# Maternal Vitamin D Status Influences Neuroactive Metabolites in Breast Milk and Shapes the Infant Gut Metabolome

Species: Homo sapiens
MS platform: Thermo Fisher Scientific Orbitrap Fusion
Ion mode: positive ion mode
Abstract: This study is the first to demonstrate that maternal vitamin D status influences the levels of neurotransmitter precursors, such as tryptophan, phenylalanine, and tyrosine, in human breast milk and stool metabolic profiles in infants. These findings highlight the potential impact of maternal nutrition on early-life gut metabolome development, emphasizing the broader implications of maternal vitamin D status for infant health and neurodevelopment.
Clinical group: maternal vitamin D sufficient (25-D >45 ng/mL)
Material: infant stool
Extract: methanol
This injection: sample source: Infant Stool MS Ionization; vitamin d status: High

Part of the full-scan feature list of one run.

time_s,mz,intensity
855,497.6619,4.5e4
855,303.1702,9.8e4
855,473.2990,8.7e4
855,301.1182,6.7e4
855,480.6263,3.4e4
855,361.2327,2.7e4
855,469.2751,2.7e4
855,474.9507,1.9e4
857,494.3187,3.4e4
857,479.6432,2.4e4
857,319.1288,2.3e4
857,497.3182,1.9e4
858,317.1495,3.4e4
858,493.6499,9.9e4
858,502.9937,8.3e4
858,423.2739,2.3e4
858,504.6455,2.2e4
858,506.3181,1.9e4
859,512.3373,5.4e4
859,315.1338,3.2e4
859,519.3208,2.6e4
859,483.9504,2.3e4
859,527.6815,2.2e4
859,489.6261,2.2e4
859,511.9936,1.8e4
859,487.9744,9.3e4
859,246.2427,2.5e4
860,495.3017,2.8e4
860,383.2456,2.2e4
861,371.3282,6.3e4
861,508.9359,2.3e4
861,484.2849,2.2e4
861,509.9770,5.1e4
861,504.3011,2.9e4
861,301.1546,2.9e4
862,494.5958,2.5e4
862,290.1420,2.5e4
862,498.6257,2.4e4
862,519.6552,2.1e4
862,309.2270,1.4e5
